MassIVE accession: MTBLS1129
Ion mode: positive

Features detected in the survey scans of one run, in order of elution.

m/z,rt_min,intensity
608.717,2.86,9.5e3
634.328,2.86,7.1e3
761.400,2.86,6.1e3
429.514,2.86,5.7e3
554.264,2.86,3.9e4
541.748,2.86,1.5e4
538.528,2.86,1.2e4
590.302,2.86,9.2e3
830.890,2.86,7.9e3
760.638,2.86,6.6e3
539.786,2.86,6.1e3
425.436,2.86,6.1e3
565.604,2.87,5.1e4
454.245,2.87,1.5e4
538.280,2.87,8.7e3
379.249,2.87,8.0e3
434.195,2.87,7.0e3
847.902,2.87,6.8e3
629.844,2.87,6.5e3
433.938,2.87,6.5e3
565.305,2.87,6.3e3
594.616,2.87,5.7e3
751.899,2.87,1.4e4
469.751,2.87,1.0e4
469.501,2.87,9.6e3
583.111,2.87,8.1e3
514.255,2.87,7.5e3
583.306,2.87,7.1e3
625.667,2.87,6.9e3
501.605,2.88,4.1e4
523.937,2.88,4.1e4
520.803,2.88,3.8e4
698.371,2.88,1.6e4
393.955,2.88,1.0e4
785.393,2.88,9.0e3
568.298,2.88,6.8e3
474.910,2.88,6.5e3
536.584,2.88,6.4e3
402.938,2.88,6.1e3
524.264,2.89,3.2e4
452.278,2.89,1.6e4
619.649,2.89,1.3e4
619.991,2.89,1.2e4
516.305,2.89,9.0e3
368.660,2.89,8.5e3
577.551,2.89,1.1e4
577.305,2.89,9.4e3
465.242,2.89,6.6e3
681.374,2.90,1.0e4
523.265,2.90,7.3e3
703.365,2.90,6.1e3
496.945,2.90,8.2e3
581.317,2.90,7.9e3
434.232,2.90,6.0e3
395.230,2.90,5.8e3
462.744,2.91,2.5e4
445.262,2.91,6.8e3
321.480,2.91,6.1e3
520.332,2.91,3.5e4
525.289,2.91,2.6e4
423.257,2.91,9.2e3
694.636,2.91,5.7e3
515.299,2.92,9.2e3
509.234,2.92,5.7e3
609.303,2.92,5.7e3
471.259,2.93,2.1e4
477.919,2.93,1.3e4
640.331,2.93,6.9e3
415.567,2.93,6.6e3
564.317,2.93,2.0e4
471.009,2.93,1.5e4
421.971,2.93,1.3e4
627.672,2.93,8.0e3
640.132,2.93,6.9e3
716.376,2.93,5.9e3
562.288,2.94,1.3e4
422.223,2.94,1.2e4
468.712,2.94,7.3e3
485.464,2.94,6.1e3
485.057,2.94,6.0e3
474.290,2.94,3.0e4
605.353,2.94,1.1e4
611.356,2.94,1.0e4
485.262,2.94,9.3e3
496.275,2.94,6.2e3
322.150,2.94,6.1e3
465.240,2.94,5.8e3
400.242,2.95,2.8e4
553.816,2.95,1.9e4
514.801,2.95,1.2e4
443.257,2.95,1.2e4
606.323,2.95,1.0e4
448.206,2.95,8.6e3
433.965,2.95,8.5e3
434.222,2.95,7.5e3
400.907,2.95,6.9e3
467.262,2.95,6.8e3
543.210,2.95,6.5e3
412.878,2.95,6.1e3
557.376,2.95,6.1e3
441.269,2.95,6.0e3
613.782,2.95,5.8e3
599.846,2.95,3.4e4
554.064,2.95,2.5e4
655.084,2.95,2.2e4
654.833,2.95,1.5e4
443.453,2.95,1.2e4
610.840,2.95,1.2e4
738.081,2.95,1.1e4
524.472,2.95,1.0e4
524.068,2.95,9.3e3
443.653,2.95,8.6e3
516.478,2.95,8.4e3
554.566,2.95,8.1e3
510.021,2.95,8.1e3
412.885,2.95,7.4e3
685.996,2.95,6.3e3
509.767,2.95,6.1e3
524.274,2.96,1.2e4
571.331,2.96,7.7e3
535.708,2.96,5.9e3
523.010,2.96,1.1e4
317.699,2.96,9.0e3
697.010,2.96,9.0e3
397.196,2.96,7.6e3
516.276,2.96,7.4e3
730.387,2.96,7.1e3
544.269,2.97,2.6e4
634.389,2.97,1.8e4
648.797,2.97,1.2e4
461.241,2.97,9.3e3
336.671,2.97,8.7e3
678.350,2.97,7.8e3
166.086,2.97,7.0e3
384.679,2.97,6.1e3
607.355,2.97,5.9e3
564.357,2.97,3.0e4
544.520,2.97,2.8e4
569.309,2.97,2.1e4
725.356,2.97,1.6e4
606.846,2.97,1.1e4
279.092,2.97,8.2e3
448.545,2.97,7.4e3
522.204,2.98,3.2e4
503.228,2.98,1.7e4
348.473,2.98,1.3e4
514.222,2.98,1.0e4
531.734,2.98,9.7e3
589.057,2.98,7.7e3
712.813,2.98,6.4e3
276.126,2.98,1.6e4
503.233,2.98,1.5e4
917.446,2.98,1.3e4
374.227,2.98,9.9e3
459.981,2.99,3.1e4
468.717,2.99,1.9e4
468.968,2.99,1.8e4
555.290,2.99,1.1e4
624.617,2.99,1.1e4
851.939,2.99,1.0e4
441.293,2.99,9.9e3
407.227,2.99,8.5e3
523.932,2.99,8.4e3
578.283,2.99,7.5e3
580.952,2.99,6.3e3
375.376,2.99,6.2e3
666.347,3.00,4.5e4
666.149,3.00,2.3e4
555.458,3.00,2.0e4
561.539,3.00,1.2e4
852.454,3.00,1.1e4
832.679,3.00,9.4e3
748.714,3.00,6.7e3
575.051,3.00,6.7e3
574.805,3.00,6.5e3
832.425,3.00,5.7e3
561.787,3.00,1.8e4
654.865,3.00,1.2e4
437.252,3.00,1.1e4
436.912,3.00,9.9e3
342.238,3.00,9.7e3
364.227,3.00,9.5e3
652.318,3.00,8.3e3
614.068,3.01,7.5e3
616.659,3.01,6.1e3
403.206,3.01,5.9e3
298.044,3.02,4.5e4
198.940,3.02,1.4e4
101.950,3.02,8.0e3
231.907,3.02,7.6e3
280.097,3.02,7.3e3
273.955,3.02,7.2e3
496.280,3.02,4.1e4
563.537,3.02,1.5e4
255.945,3.02,8.9e3
474.288,3.02,8.9e3
744.415,3.02,8.2e3
541.283,3.02,6.9e3
485.286,3.02,6.6e3
617.329,3.02,6.4e3
